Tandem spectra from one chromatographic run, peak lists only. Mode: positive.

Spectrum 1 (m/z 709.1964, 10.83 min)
117.099; 24 | 373.258; 29 | 389.271; 31 | 438.312; 39 | 453.315; 39 | 482.337; 30
525.376; 27 | 667.492; 69 | 667.822; 100 | 707.501; 38

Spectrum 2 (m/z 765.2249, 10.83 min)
333.205; 4 | 716.184; 11 | 716.526; 17 | 716.860; 22 | 717.198; 10 | 717.537; 4
717.866; 3 | 745.869; 4 | 746.202; 4 | 765.225; 100

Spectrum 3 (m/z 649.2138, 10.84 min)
115.080; 11 | 409.292; 11 | 461.302; 10 | 490.347; 11 | 505.359; 13 | 526.365; 20
548.887; 12 | 605.435; 11 | 647.463; 19 | 649.214; 100

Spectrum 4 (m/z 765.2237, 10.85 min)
157.128; 3 | 511.365; 2 | 679.503; 2 | 716.187; 7 | 716.524; 11 | 716.857; 11
717.192; 4 | 717.526; 3 | 723.531; 2 | 765.225; 100

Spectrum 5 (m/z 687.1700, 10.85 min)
467.330; 3 | 496.855; 3 | 563.413; 3 | 667.488; 22 | 667.823; 30 | 668.156; 17
670.981; 3 | 679.489; 3 | 685.490; 4 | 687.172; 100

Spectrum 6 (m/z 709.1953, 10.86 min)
117.097; 44 | 395.272; 43 | 409.790; 38 | 453.319; 52 | 667.492; 82 | 667.827; 100
668.160; 38 | 687.170; 64 | 687.505; 48 | 707.504; 76

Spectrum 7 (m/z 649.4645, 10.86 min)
117.096; 10 | 173.107; 10 | 177.126; 10 | 347.212; 8 | 373.250; 9 | 431.287; 9
505.393; 9 | 519.850; 9 | 533.372; 10 | 649.463; 100

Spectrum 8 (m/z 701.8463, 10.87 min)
117.098; 1 | 186.132; 1 | 373.257; 1 | 402.280; 1 | 409.284; 1 | 431.297; 2
505.357; 1 | 518.367; 1 | 665.477; 1 | 701.847; 100

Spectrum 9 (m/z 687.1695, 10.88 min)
389.269; 2 | 409.282; 3 | 447.315; 2 | 467.830; 2 | 621.441; 2 | 667.485; 7
667.820; 4 | 668.150; 4 | 685.491; 2 | 687.170; 100

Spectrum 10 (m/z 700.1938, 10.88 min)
117.097; 70 | 409.285; 72 | 431.298; 70 | 438.309; 82 | 460.322; 76 | 489.347; 100
505.360; 66 | 696.995; 77 | 697.241; 69 | 697.499; 78

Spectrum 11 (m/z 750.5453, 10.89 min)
117.099; 3 | 388.260; 4 | 701.512; 13 | 701.846; 14 | 702.175; 15 | 702.518; 5
702.843; 3 | 730.875; 3 | 731.199; 3 | 750.545; 100

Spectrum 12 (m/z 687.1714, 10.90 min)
389.272; 2 | 409.285; 2 | 438.307; 1 | 447.315; 2 | 467.329; 2 | 505.363; 2
667.824; 1 | 679.493; 2 | 685.482; 3 | 687.172; 100

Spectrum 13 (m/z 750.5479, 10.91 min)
417.285; 1 | 438.309; 2 | 447.316; 2 | 686.829; 1 | 701.513; 5 | 701.846; 6
702.183; 6 | 702.511; 3 | 702.859; 4 | 750.549; 100

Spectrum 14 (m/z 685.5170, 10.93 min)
331.223; 76 | 389.270; 100 | 409.287; 84 | 438.309; 83 | 447.316; 88 | 467.335; 99
496.359; 75 | 505.361; 88 | 621.453; 84 | 682.493; 84

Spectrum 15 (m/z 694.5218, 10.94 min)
117.098; 100 | 375.254; 68 | 389.272; 56 | 402.279; 60 | 409.287; 64 | 431.302; 79
438.309; 64 | 489.848; 60 | 518.370; 64 | 518.867; 54

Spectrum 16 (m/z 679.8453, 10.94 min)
313.215; 40 | 351.243; 46 | 380.266; 69 | 389.269; 49 | 409.290; 43 | 438.313; 69
447.316; 100 | 467.336; 54 | 496.359; 44 | 505.362; 62

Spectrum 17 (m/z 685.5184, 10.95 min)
313.216; 52 | 380.265; 73 | 389.269; 73 | 409.288; 100 | 438.308; 87 | 447.314; 77
467.331; 87 | 505.358; 61 | 525.380; 54 | 621.452; 63

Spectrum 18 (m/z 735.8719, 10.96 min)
117.096; 3 | 395.269; 3 | 686.835; 9 | 687.174; 15 | 687.504; 13 | 687.841; 11
688.167; 3 | 696.763; 3 | 716.524; 3 | 735.872; 100

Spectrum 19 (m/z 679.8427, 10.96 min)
351.241; 63 | 380.267; 90 | 389.270; 65 | 409.288; 100 | 438.308; 90 | 438.812; 57
447.316; 85 | 467.333; 91 | 496.355; 60 | 554.400; 58

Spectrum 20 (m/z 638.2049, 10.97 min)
139.083; 8 | 163.007; 13 | 164.020; 8 | 525.389; 8 | 526.357; 9 | 526.389; 7
581.026; 8 | 610.762; 8 | 625.392; 8 | 638.204; 100

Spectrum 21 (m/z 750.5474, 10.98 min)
446.307; 2 | 467.329; 2 | 505.355; 2 | 533.378; 2 | 686.834; 2 | 701.509; 3
701.847; 2 | 702.178; 3 | 702.513; 3 | 750.549; 100

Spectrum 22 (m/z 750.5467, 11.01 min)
117.094; 2 | 438.302; 2 | 467.331; 3 | 621.439; 2 | 686.830; 2 | 687.165; 2
701.509; 2 | 701.841; 3 | 702.177; 2 | 750.547; 100

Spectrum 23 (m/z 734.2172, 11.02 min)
409.287; 13 | 453.315; 12 | 453.819; 12 | 467.328; 19 | 477.330; 17 | 482.339; 13
686.833; 100 | 687.171; 95 | 687.501; 74 | 687.835; 50

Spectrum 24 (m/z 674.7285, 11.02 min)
99.088; 10 | 108.092; 14 | 117.095; 14 | 175.142; 12 | 186.141; 10 | 255.166; 10
352.226; 11 | 447.311; 15 | 563.405; 13 | 674.729; 100

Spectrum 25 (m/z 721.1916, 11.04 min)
117.094; 3 | 402.280; 3 | 460.319; 4 | 518.376; 3 | 621.445; 4 | 685.482; 3
701.512; 7 | 701.842; 4 | 702.176; 3 | 721.191; 100

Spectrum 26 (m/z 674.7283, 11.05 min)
115.084; 11 | 117.098; 11 | 175.142; 11 | 184.903; 10 | 186.129; 14 | 447.314; 13
505.357; 11 | 534.362; 9 | 636.449; 9 | 674.732; 100

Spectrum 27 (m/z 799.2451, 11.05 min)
518.368; 5 | 686.833; 12 | 687.168; 10 | 687.502; 5 | 750.209; 7 | 750.551; 17
750.883; 13 | 751.211; 11 | 779.889; 5 | 799.245; 100

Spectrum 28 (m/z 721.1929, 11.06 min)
402.785; 2 | 409.284; 2 | 438.316; 1 | 445.295; 2 | 489.845; 2 | 554.909; 2
607.433; 2 | 665.480; 1 | 701.502; 3 | 721.192; 100

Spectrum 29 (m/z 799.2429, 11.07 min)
151.093; 4 | 686.832; 4 | 687.169; 5 | 687.853; 4 | 721.866; 4 | 735.530; 3
735.864; 4 | 750.547; 8 | 750.888; 3 | 799.246; 100

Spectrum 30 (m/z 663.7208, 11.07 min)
233.180; 6 | 409.282; 6 | 439.315; 7 | 496.379; 8 | 511.370; 7 | 526.856; 6
628.938; 6 | 660.223; 6 | 661.465; 7 | 663.720; 100

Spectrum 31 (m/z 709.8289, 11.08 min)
686.832; 100 | 687.167; 100 | 687.501; 91 | 687.836; 44 | 688.173; 17 | 706.178; 66
706.515; 67 | 706.847; 96 | 707.185; 61 | 707.523; 28

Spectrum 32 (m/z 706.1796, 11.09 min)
115.082; 4 | 409.284; 4 | 438.301; 5 | 583.436; 4 | 686.832; 26 | 687.164; 30
687.501; 15 | 687.836; 4 | 702.508; 7 | 706.179; 100

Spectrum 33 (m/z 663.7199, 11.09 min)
117.092; 7 | 144.082; 6 | 158.971; 7 | 255.074; 5 | 380.263; 6 | 389.267; 6
408.772; 7 | 505.363; 5 | 563.391; 5 | 663.720; 100

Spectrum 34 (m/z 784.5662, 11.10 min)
117.095; 3 | 375.259; 3 | 388.269; 3 | 735.533; 8 | 735.867; 21 | 736.205; 16
736.535; 5 | 736.876; 3 | 737.526; 3 | 784.568; 100

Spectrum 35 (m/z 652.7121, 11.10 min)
145.846; 9 | 319.186; 11 | 363.222; 10 | 410.272; 13 | 511.347; 10 | 541.878; 13
548.876; 9 | 584.402; 9 | 629.800; 9 | 652.714; 100

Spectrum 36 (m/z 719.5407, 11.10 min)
117.096; 84 | 380.263; 69 | 402.276; 100 | 409.287; 84 | 431.301; 68 | 447.314; 71
460.319; 100 | 505.353; 68 | 621.448; 72 | 716.182; 77

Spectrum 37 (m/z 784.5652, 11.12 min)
504.339; 3 | 526.856; 2 | 720.849; 3 | 723.539; 3 | 735.533; 5 | 735.862; 7
736.202; 6 | 736.534; 6 | 736.872; 3 | 784.565; 100

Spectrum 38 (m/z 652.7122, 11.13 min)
151.090; 9 | 175.039; 12 | 191.786; 6 | 347.231; 6 | 388.257; 7 | 490.347; 6
497.345; 9 | 525.372; 6 | 650.448; 6 | 652.711; 100

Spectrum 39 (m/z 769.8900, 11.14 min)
409.281; 3 | 475.328; 3 | 563.399; 2 | 720.853; 12 | 721.189; 13 | 721.521; 10
721.859; 9 | 722.195; 6 | 722.524; 3 | 769.890; 100

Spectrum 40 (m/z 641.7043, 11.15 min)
158.105; 7 | 255.068; 8 | 327.242; 8 | 328.220; 7 | 333.209; 7 | 391.249; 8
468.321; 12 | 475.317; 7 | 608.842; 8 | 641.698; 100

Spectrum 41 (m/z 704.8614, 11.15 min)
175.141; 91 | 389.268; 81 | 409.284; 89 | 438.303; 91 | 438.812; 86 | 447.312; 100
467.329; 77 | 621.449; 87 | 679.487; 77 | 701.842; 84

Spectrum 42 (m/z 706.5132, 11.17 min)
175.140; 2 | 389.266; 2 | 438.306; 2 | 447.311; 2 | 467.331; 2 | 467.827; 2
496.348; 1 | 505.355; 2 | 679.482; 2 | 706.513; 100

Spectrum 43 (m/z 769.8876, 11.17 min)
438.307; 3 | 446.307; 3 | 475.327; 3 | 706.171; 3 | 720.854; 6 | 721.187; 15
721.520; 12 | 721.854; 8 | 722.180; 3 | 769.889; 100

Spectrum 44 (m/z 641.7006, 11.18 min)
307.728; 9 | 373.246; 12 | 377.253; 8 | 410.277; 8 | 410.770; 9 | 438.807; 8
563.872; 8 | 607.412; 8 | 637.453; 8 | 641.705; 100

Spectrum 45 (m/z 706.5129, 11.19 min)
380.263; 1 | 389.264; 1 | 409.283; 2 | 438.304; 2 | 447.311; 2 | 467.325; 2
496.349; 1 | 505.353; 1 | 679.484; 1 | 706.513; 100

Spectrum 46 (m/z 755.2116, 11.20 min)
175.141; 3 | 563.398; 4 | 706.177; 18 | 706.510; 15 | 706.852; 17 | 707.179; 8
707.508; 6 | 707.842; 5 | 735.864; 3 | 755.212; 100

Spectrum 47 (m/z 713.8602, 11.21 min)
373.253; 58 | 380.253; 47 | 438.306; 63 | 447.311; 47 | 460.318; 100 | 460.814; 52
496.357; 51 | 518.356; 66 | 711.250; 81 | 711.499; 98

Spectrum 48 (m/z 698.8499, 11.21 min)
380.261; 70 | 389.267; 55 | 409.282; 63 | 438.302; 100 | 438.807; 38 | 447.312; 42
467.329; 51 | 467.835; 51 | 496.347; 44 | 505.355; 47

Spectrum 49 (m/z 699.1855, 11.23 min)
313.210; 71 | 380.261; 56 | 380.764; 63 | 389.266; 53 | 409.285; 78 | 438.308; 97
438.808; 100 | 447.309; 96 | 467.329; 74 | 496.350; 88

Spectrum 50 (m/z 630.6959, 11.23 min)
90.980; 24 | 158.970; 35 | 371.268; 19 | 380.754; 19 | 407.245; 18 | 449.293; 22
463.981; 18 | 551.722; 18 | 607.346; 19 | 630.697; 100

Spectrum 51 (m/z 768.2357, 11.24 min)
115.078; 18 | 388.261; 22 | 409.287; 24 | 475.324; 18 | 504.348; 21 | 720.856; 100
721.189; 97 | 721.520; 69 | 721.859; 30 | 764.880; 18

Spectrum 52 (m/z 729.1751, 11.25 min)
322.222; 6 | 705.838; 5 | 706.179; 87 | 706.514; 100 | 706.849; 62 | 707.182; 35
707.516; 15 | 711.255; 6 | 725.526; 5 | 726.198; 5

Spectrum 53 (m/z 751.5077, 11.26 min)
273.194; 6 | 337.221; 9 | 389.273; 6 | 467.325; 7 | 496.349; 7 | 706.179; 86
706.513; 100 | 706.848; 59 | 707.183; 24 | 707.518; 11

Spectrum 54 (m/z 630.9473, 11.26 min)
151.090; 18 | 483.346; 19 | 494.246; 19 | 496.853; 20 | 525.379; 18 | 604.454; 20
607.425; 19 | 625.405; 19 | 629.107; 31 | 630.944; 100

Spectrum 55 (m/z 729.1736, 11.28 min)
706.175; 82 | 706.294; 6 | 706.509; 100 | 706.842; 57 | 707.176; 30 | 707.513; 8
707.835; 6 | 725.529; 11 | 725.851; 7 | 726.195; 10

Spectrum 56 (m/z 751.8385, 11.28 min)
424.287; 9 | 467.328; 10 | 482.338; 12 | 511.359; 11 | 706.175; 75 | 706.510; 100
706.845; 63 | 707.182; 27 | 707.517; 13 | 707.849; 9

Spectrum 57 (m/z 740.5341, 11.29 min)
87.048; 4 | 117.095; 4 | 175.144; 4 | 380.257; 4 | 409.282; 4 | 689.473; 5
720.853; 14 | 721.183; 9 | 721.516; 7 | 740.536; 100

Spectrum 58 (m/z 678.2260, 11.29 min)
133.093; 11 | 177.120; 13 | 403.757; 15 | 427.169; 11 | 483.320; 13 | 541.865; 13
569.391; 11 | 629.450; 11 | 674.984; 11 | 678.231; 100

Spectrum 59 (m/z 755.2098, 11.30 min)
361.232; 2 | 438.801; 2 | 467.331; 2 | 496.346; 1 | 706.174; 6 | 706.509; 8
706.843; 7 | 707.177; 4 | 707.517; 2 | 755.209; 100

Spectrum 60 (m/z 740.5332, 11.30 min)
117.098; 3 | 409.284; 4 | 431.817; 4 | 460.814; 3 | 689.227; 3 | 720.846; 4
721.176; 7 | 721.856; 3 | 722.505; 3 | 740.534; 100

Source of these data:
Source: Mus musculus
Mass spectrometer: maXis
Treatment: 6SL in drinking water
Time: day of treatment: d4
Treatment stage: Treatment
Material: feces
Method: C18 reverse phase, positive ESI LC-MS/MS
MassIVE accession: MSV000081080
